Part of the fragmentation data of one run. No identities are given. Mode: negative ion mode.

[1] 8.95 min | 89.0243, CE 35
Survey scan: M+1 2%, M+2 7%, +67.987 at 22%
51.1626 18
63.9921 19
66.2578 18
68.6983 15
89.0241 100

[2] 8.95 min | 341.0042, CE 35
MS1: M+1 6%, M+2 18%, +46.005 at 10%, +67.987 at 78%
61.9880 29
146.9656 10
166.9924 12
216.9890 100
232.9837 8
236.9954 87
242.9853 8
254.9857 9
257.0023 31
280.9852 8

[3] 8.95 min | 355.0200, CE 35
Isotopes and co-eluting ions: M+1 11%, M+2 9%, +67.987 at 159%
61.9879 29
150.9464 18
154.9923 29
190.9923 59
204.9892 99
210.9985 100
224.9955 23
231.0048 89
251.0109 34
270.9810 42

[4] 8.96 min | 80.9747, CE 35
56.3842 97
57.5093 100
60.9061 70
61.2536 74
62.5361 87
66.3032 78
73.8012 71

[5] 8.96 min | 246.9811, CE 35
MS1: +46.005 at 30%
68.9954 18
97.0907 12
112.9851 14
130.9922 100
177.0968 12
178.9920 22
180.9892 13

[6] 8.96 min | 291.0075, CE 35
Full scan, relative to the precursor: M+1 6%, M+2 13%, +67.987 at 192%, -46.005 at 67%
92.9954 14
116.9952 32
166.9922 48
182.9875 12
186.9984 100
204.9890 10
207.0043 20
210.9822 8
230.9880 8
270.9810 13

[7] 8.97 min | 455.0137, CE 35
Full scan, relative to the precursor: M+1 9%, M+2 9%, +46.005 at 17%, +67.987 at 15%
61.9879 16
112.9851 11
240.9891 18
290.9859 100
291.9893 6
310.9920 47
330.9986 41
347.9999 5
351.0045 17
437.3040 6

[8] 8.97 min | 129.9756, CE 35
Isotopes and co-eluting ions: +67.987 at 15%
61.9881 100

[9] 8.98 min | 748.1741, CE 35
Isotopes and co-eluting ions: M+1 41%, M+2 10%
61.9879 13
146.9656 10
184.9115 9
253.2164 9
281.9779 10
624.2004 9
658.1489 9
704.1478 60
740.2078 8
748.1745 100

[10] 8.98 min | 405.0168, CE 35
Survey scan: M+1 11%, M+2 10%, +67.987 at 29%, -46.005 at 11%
61.9881 25
204.9889 9
240.9892 100
254.9861 37
260.9954 79
281.0018 62
301.0078 27
304.9858 7
320.9779 11
351.9726 5

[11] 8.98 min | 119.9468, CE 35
53.0382 3
60.9098 3
61.9881 100
100.0763 3

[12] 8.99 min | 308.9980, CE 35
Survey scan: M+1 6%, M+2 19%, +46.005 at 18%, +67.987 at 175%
96.9596 7
104.9536 49
131.9378 7
182.9868 7
204.9890 100
224.9958 29
228.9898 6
230.7914 6
245.0014 7
293.6907 6

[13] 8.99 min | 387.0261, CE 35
61.9880 50
136.8938 32
202.9921 29
216.9889 100
222.9986 91
243.0046 88
254.9863 38
263.0105 59
282.9809 100
302.9873 37

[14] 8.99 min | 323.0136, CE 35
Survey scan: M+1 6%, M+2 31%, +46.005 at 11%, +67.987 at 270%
61.9881 60
92.9954 29
119.9468 63
178.9921 52
192.9890 100
198.9983 48
216.9883 22
219.0054 49
258.9810 21
282.9810 33

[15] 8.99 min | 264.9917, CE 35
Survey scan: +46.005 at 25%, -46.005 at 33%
60.9506 10
61.9881 100
68.9955 49
96.9597 46
112.9853 61
129.9753 32
130.9922 16
144.1586 10
219.8451 23

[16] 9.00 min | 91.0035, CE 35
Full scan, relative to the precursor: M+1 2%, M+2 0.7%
50.8831 90
76.3303 81
87.6021 100

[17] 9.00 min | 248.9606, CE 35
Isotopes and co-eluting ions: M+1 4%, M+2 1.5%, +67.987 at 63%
92.9194 4
112.9853 100
113.8811 2
136.9095 2
242.0482 2

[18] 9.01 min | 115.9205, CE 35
53.1083 13
53.1468 12
62.4247 13
68.3336 12
77.7986 12
92.8036 13
98.0242 13
99.9255 100
115.9203 61

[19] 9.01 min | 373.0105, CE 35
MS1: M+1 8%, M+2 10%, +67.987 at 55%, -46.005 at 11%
61.9879 13
130.9923 8
174.9557 13
192.9892 9
228.9892 100
242.9856 24
244.9835 8
248.9954 94
269.0016 52
289.0083 10

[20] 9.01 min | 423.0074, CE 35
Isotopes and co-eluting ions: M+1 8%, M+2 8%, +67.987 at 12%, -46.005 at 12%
61.9879 9
150.9466 3
214.9925 4
228.9891 9
248.9954 8
278.9859 100
298.9920 63
299.9952 5
318.9987 23
339.0047 5

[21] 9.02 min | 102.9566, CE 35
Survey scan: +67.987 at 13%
53.2930 95
53.4232 98
66.3887 97
70.7012 100
81.6726 96
93.6649 95
99.9937 94

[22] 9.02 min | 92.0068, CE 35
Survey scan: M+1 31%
50.8109 98
59.3345 100
59.4710 100
60.4159 90
62.9660 90
87.8838 92

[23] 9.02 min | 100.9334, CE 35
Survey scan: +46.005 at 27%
50.8106 76
50.9381 79
51.1046 89
52.7966 99
60.2350 84
60.7400 95
61.1040 100
65.5314 94
79.0016 90
97.3399 98

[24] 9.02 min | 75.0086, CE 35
50.1035 30
51.7057 32
55.1946 29
62.7122 29
68.7743 37
75.0083 100

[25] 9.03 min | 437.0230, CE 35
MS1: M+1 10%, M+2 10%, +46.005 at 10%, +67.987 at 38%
61.9881 33
164.9271 39
174.9556 17
252.9894 60
266.9863 44
272.9953 100
293.0015 55
313.0076 38
332.9776 30
352.9837 15

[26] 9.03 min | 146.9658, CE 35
61.9881 100

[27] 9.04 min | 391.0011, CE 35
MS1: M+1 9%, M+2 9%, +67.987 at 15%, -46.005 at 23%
61.9881 10
119.9465 11
129.9752 4
216.9890 19
244.9849 3
264.9902 4
266.9859 100
267.9889 4
286.9922 45
306.9977 11

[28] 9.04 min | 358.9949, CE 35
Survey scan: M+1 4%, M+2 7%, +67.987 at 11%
61.9879 9
68.9952 3
92.9954 14
204.9889 9
232.9842 8
252.9904 2
254.9859 100
274.9925 15
298.9756 5
298.9926 3

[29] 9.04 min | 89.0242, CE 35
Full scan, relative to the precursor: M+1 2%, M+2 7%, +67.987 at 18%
50.0120 18
60.0408 18
63.8227 21
84.6745 19
89.0242 100

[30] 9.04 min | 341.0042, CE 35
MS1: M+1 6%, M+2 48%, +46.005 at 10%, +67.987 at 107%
61.9881 35
119.9465 11
146.9657 10
216.9889 100
232.9838 10
236.9954 80
240.9897 9
254.9861 16
257.0015 24
280.9855 8

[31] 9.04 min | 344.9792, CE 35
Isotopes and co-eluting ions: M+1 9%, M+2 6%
61.9879 9
68.9953 5
89.0352 5
130.9922 8
168.9887 11
256.9847 7
264.9879 5
280.9827 100
304.9830 23
305.0014 7

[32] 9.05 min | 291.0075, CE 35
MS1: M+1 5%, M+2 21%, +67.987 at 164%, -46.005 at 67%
63.9693 10
92.9951 24
116.9954 23
162.9982 17
166.9923 53
186.9984 100
204.9887 18
207.0047 47
236.9792 11
270.9801 13

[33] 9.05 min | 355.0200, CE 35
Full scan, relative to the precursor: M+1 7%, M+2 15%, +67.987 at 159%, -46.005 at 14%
116.9954 23
154.9920 31
190.9928 68
204.9893 100
210.9982 92
231.0046 94
242.9860 24
251.0108 34
266.9860 28
270.9804 54

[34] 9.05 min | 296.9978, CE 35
68.9954 62
92.9274 20
92.9953 21
102.9564 9
112.9853 59
142.9920 16
160.9751 11
162.9985 40
183.0118 100
184.0195 11

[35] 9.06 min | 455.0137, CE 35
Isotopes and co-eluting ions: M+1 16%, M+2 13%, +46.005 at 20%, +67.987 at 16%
61.9879 9
112.9849 7
136.8941 7
240.9892 15
260.9962 5
290.9860 100
306.9798 6
310.9922 62
330.9986 52
351.0052 17

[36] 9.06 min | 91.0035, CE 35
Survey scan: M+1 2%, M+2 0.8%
53.1273 94
66.7209 91
76.0082 98
82.4820 100

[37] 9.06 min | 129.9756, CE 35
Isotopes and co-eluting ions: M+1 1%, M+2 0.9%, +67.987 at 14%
61.9881 100

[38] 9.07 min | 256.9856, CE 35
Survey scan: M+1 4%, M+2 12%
61.9880 4
92.9954 100
108.9900 5
140.9963 14
142.9921 8
170.9869 8
190.0792 3
192.9888 4
208.9839 17
236.9795 18

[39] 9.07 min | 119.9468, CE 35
53.0797 4
60.0385 4
61.9881 100
69.0333 4
89.0943 4

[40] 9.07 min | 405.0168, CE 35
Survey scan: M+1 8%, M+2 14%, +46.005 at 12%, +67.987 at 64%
61.9881 29
192.9891 11
232.9844 11
240.9891 84
254.9861 43
260.9953 100
281.0017 91
284.9798 9
301.0080 31
320.9777 10

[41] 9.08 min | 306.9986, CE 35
102.9565 100
112.9848 13
116.9954 7
154.9920 10
206.9868 6
216.9894 14
226.9940 6
246.9998 8
266.9858 40
286.9931 11

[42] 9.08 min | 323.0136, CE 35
61.9881 78
92.9953 40
119.9467 100
178.9921 79
192.9891 69
198.9984 62
216.9891 44
219.0045 56
254.9859 44
282.9811 69

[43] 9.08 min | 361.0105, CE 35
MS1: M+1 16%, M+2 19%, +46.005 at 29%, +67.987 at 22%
61.9880 53
68.9952 64
89.0241 44
112.9850 71
144.9909 44
157.0117 35
192.9889 100
216.9890 36
254.9856 54
300.9915 36

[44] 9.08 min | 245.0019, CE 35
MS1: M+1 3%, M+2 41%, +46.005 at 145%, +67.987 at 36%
61.9880 54
149.9776 26
149.9975 43
150.0044 37
154.9924 53
180.9891 100
204.9890 91
224.9953 53
234.9724 28
245.0020 39

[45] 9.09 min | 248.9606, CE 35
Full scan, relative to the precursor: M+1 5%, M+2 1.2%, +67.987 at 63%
62.0578 2
92.9195 3
112.9853 100
136.9094 4

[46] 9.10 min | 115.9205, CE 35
57.3484 14
63.8004 15
65.2622 17
66.3985 15
76.1572 14
76.6027 15
85.3149 15
93.7172 16
99.9254 100
115.9204 89

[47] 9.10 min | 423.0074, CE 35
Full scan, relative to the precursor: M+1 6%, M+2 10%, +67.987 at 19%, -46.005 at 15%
61.9879 10
228.9891 9
248.9948 16
256.9836 5
278.9860 100
292.9828 4
298.9920 79
318.9982 31
322.9753 4
339.0049 8

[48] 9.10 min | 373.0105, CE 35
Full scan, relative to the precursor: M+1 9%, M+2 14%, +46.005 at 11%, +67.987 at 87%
61.9879 12
174.9556 9
192.9887 8
216.9888 8
228.9889 100
242.9861 30
248.9953 79
266.9854 9
269.0018 40
289.0078 12

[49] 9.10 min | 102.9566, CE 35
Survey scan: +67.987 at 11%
53.4132 88
57.5098 96
66.3988 83
72.6896 83
81.7313 100

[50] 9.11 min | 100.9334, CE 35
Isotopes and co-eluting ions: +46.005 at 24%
52.6295 100
65.7956 69
67.1559 80
84.1017 87

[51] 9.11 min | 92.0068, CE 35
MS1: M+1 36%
55.1168 100
60.9994 92
63.7269 95
67.1668 98

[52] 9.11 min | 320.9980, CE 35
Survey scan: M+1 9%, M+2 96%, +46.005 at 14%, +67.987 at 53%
61.9880 33
96.9598 100
116.9955 28
214.9941 25
216.9888 98
232.9838 44
236.9954 62
240.9890 57
260.9956 43
280.9851 35

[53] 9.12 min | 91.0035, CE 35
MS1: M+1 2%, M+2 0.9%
52.9634 97
70.6100 100
74.1578 95
86.9395 90

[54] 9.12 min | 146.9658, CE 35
61.9881 100

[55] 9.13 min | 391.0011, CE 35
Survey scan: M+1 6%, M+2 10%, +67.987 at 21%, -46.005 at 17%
61.9880 14
102.9564 4
119.9467 17
129.9752 5
216.9893 18
244.9841 4
264.9905 5
266.9860 100
286.9923 47
306.9981 15

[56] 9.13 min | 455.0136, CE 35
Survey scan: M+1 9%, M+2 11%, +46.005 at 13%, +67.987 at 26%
61.9879 13
112.9851 5
227.2017 7
240.9893 13
290.9861 100
291.9893 6
304.9834 9
310.9922 61
330.9986 41
351.0050 11

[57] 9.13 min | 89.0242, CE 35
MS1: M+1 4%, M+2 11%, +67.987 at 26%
55.2757 16
61.7744 21
66.7279 16
68.3412 18
70.1568 18
73.0677 24
78.2647 18
89.0241 100

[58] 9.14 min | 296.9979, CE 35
68.9952 15
92.9275 13
92.9952 8
102.9561 7
112.9854 18
130.9920 8
160.9756 8
162.9983 15
183.0119 100
184.0192 12

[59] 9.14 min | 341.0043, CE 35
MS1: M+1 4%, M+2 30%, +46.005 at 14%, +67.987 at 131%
61.9879 40
130.9919 19
180.9889 29
192.9891 19
216.9892 100
230.9859 69
232.9839 20
236.9953 65
254.9856 38
257.0022 25

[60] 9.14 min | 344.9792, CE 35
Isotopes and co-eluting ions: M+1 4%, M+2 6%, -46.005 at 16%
61.9881 32
105.9956 7
117.9194 6
130.9921 12
208.9358 8
220.1953 7
280.9827 100
304.9827 24
305.0005 7
324.9901 10

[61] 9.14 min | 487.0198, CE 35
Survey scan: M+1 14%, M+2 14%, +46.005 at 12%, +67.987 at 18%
61.9881 23
146.9656 20
252.9894 7
302.9859 100
303.9889 6
316.9830 13
322.9921 87
342.9989 48
363.0045 36
383.0112 9

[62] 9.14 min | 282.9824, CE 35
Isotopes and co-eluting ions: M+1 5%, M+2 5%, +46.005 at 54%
61.9881 32
68.9955 100
73.8876 5
112.9853 62
118.9921 25
146.9654 12
149.9853 6
149.9987 8
150.0119 6
222.9808 6

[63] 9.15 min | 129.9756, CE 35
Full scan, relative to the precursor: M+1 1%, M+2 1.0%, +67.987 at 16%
61.9881 100

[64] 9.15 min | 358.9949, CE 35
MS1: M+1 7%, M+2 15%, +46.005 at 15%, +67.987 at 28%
61.9879 7
68.9953 5
92.9953 20
161.9088 4
204.9893 9
232.9840 9
254.9859 100
274.9920 16
278.9871 5
298.9750 6

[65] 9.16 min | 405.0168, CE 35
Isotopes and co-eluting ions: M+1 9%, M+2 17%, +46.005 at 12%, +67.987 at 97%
61.9881 27
192.9887 15
204.9891 23
232.9841 13
240.9892 100
254.9861 58
260.9952 84
281.0016 98
298.9759 16
301.0086 30

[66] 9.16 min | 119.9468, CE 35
55.0455 5
61.9880 100
65.9028 4
80.0910 4

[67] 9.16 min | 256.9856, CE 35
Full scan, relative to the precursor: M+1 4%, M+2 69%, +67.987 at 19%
61.9879 32
92.9953 100
102.1222 27
121.9437 26
168.0286 22

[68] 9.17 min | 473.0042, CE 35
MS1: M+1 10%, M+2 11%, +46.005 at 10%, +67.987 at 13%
61.9878 8
278.9860 10
298.9919 5
306.9818 4
328.9826 100
329.9865 4
348.9894 43
368.9948 22
389.0018 4
392.9786 4

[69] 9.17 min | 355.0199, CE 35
190.9920 60
204.9893 66
210.9986 100
228.9891 25
231.0046 79
251.0110 31
254.9885 28
266.9862 35
270.9812 36
294.9810 34

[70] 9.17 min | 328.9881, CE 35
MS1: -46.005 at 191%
61.9881 2
68.9954 69
102.9331 7
112.9852 100
118.9920 4
130.9921 2
146.9229 3
180.9891 25

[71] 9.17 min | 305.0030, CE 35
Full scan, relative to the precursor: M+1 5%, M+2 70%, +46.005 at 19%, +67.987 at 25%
61.9879 33
116.9953 19
146.9605 21
154.9920 83
178.9922 68
216.9888 100
220.9839 31
244.9839 89
264.9906 83
284.9966 39

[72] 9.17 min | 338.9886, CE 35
92.9952 36
154.9921 26
183.0118 100
204.9893 35
232.9843 29
254.9860 70
270.9811 21
278.9863 50
298.9932 31
318.9989 22

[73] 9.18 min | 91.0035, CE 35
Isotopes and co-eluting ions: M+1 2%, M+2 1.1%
54.7885 74
64.2303 66
66.6470 79
67.5569 100
78.6179 82
87.5978 87
87.8014 84

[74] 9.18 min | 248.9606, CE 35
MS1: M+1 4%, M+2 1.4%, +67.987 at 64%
92.9195 5
112.9853 100
116.9955 2
136.9094 4
185.9783 2

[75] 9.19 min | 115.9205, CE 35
93.0121 10
94.0155 11
99.9255 100
115.9204 62

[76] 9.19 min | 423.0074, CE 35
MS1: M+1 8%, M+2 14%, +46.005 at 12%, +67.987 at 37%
61.9879 13
228.9886 7
248.9952 11
276.9904 5
278.9860 100
298.9922 76
314.9883 6
318.9985 30
339.0047 11
342.9811 6

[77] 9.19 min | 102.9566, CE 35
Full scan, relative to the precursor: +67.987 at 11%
60.5494 87
68.7806 83
75.4839 90
77.5770 93
80.1406 98
87.4942 100
90.5989 90

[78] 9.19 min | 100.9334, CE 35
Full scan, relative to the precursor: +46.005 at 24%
50.7891 85
56.6580 80
59.9338 85
61.7965 92
62.7331 83
63.2282 79
71.5498 87
73.4257 93
87.9771 100
96.1094 79

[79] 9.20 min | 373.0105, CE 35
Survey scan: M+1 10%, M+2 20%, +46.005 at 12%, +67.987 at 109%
92.9954 13
178.9920 11
216.9887 12
228.9892 100
242.9857 52
248.9955 66
266.9859 13
269.0017 46
289.0079 15
312.9911 13

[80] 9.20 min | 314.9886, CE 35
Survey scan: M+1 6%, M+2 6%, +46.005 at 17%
68.9954 100
112.9853 88
130.9920 5

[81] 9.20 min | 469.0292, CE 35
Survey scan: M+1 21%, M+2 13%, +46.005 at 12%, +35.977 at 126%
61.9881 57
112.9851 26
129.9755 79
264.9893 59
278.9861 44
284.9956 91
298.9922 20
305.0020 100
325.0081 66
344.9768 32

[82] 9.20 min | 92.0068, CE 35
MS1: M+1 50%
53.5959 94
54.6873 87
60.0495 93
83.5033 96
84.4770 96
84.5742 100

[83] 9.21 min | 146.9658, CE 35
61.9881 100

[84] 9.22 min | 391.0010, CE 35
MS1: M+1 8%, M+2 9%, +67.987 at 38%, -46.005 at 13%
61.9881 13
119.9467 14
129.9754 5
216.9887 19
244.9845 3
264.9894 4
266.9860 100
286.9923 51
306.9989 13
330.9819 4

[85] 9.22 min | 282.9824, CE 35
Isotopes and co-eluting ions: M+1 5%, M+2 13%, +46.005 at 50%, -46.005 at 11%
61.9881 75
68.9955 100
70.0958 12
112.9853 70
133.0614 12
146.9654 22
222.9818 15
242.9879 15

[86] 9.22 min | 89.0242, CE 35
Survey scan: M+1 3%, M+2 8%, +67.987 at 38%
50.0725 17
52.9011 17
58.0866 16
89.0240 100

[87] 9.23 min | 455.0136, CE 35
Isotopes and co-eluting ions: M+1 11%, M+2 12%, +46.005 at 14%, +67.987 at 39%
61.9879 13
112.9849 7
227.2012 13
240.9890 12
290.9859 100
304.9830 12
310.9923 55
330.9984 37
351.0046 13
354.9809 5

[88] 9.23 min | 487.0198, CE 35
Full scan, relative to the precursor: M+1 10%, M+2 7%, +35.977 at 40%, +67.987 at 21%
61.9881 19
146.9652 13
266.9859 10
272.9953 10
302.9858 100
316.9831 10
322.9919 94
342.9983 52
363.0044 38
383.0114 14

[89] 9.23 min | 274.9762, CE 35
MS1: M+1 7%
61.9880 10
68.9953 16
92.9955 100
130.9923 38
158.8903 6
158.9872 46
174.9826 6
185.8837 8
254.9863 8
274.9756 42

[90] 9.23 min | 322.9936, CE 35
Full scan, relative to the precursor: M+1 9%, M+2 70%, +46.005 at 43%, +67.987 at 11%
61.9881 89
119.9467 72
154.9922 100
178.9925 60
192.9884 46
198.9985 34
216.9890 60
254.9862 48
282.9810 84
302.9874 50

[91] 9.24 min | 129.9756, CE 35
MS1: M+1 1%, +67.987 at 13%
61.9881 100

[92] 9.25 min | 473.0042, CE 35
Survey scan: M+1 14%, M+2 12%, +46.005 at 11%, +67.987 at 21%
61.9878 9
186.9982 4
204.9880 4
278.9860 15
298.9918 7
306.9808 7
328.9826 100
348.9889 56
368.9951 24
412.9853 4

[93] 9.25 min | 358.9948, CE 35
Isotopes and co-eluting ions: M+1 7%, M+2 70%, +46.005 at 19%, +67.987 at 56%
92.9952 15
98.0216 7
204.9889 15
232.9842 12
254.9861 100
274.9924 28
278.9875 12
298.9760 9
298.9939 9
343.7902 7

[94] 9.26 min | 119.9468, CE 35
61.9881 100
71.9269 5
75.0814 5
98.0320 5

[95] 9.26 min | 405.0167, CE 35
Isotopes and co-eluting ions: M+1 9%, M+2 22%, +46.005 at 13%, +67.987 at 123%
61.9879 30
92.9954 22
204.9892 26
240.9890 95
254.9859 96
260.9954 96
270.9805 16
281.0017 100
301.0082 23
320.9771 35

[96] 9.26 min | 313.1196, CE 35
61.9879 87
117.1098 28
119.9465 45
178.9919 30
183.0118 47
185.0076 80
185.0164 28
269.1294 100
292.9838 50
313.1193 37

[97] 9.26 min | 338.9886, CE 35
61.9878 25
92.9952 19
116.9952 18
154.9920 16
183.0117 100
204.9890 21
232.9839 32
254.9862 51
278.9864 42
298.9930 28

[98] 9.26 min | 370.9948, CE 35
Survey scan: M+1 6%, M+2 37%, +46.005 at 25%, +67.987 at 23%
61.9880 19
92.9953 17
166.9234 20
178.9920 16
216.9891 64
244.9841 42
264.9904 44
266.9860 100
284.9968 19
286.9934 18

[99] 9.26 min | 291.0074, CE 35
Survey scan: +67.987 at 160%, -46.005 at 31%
92.9954 29
98.0058 15
116.9953 36
150.0009 21
154.9923 22
166.9922 56
186.9984 100
204.9889 33
207.0045 42
270.9807 45

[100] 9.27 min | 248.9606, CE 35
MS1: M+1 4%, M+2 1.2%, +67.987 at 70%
59.0134 2
92.9197 5
112.9853 100
118.9923 2
136.9093 4
231.1498 2

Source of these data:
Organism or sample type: Vibrio cholerae
Acquired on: Thermo Fusion Orbitrap
Sample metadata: material: bacterial cells; method: rp neg; strain: N16961 background; sample source: Bacterial origin; factor: mutanat
Dataset: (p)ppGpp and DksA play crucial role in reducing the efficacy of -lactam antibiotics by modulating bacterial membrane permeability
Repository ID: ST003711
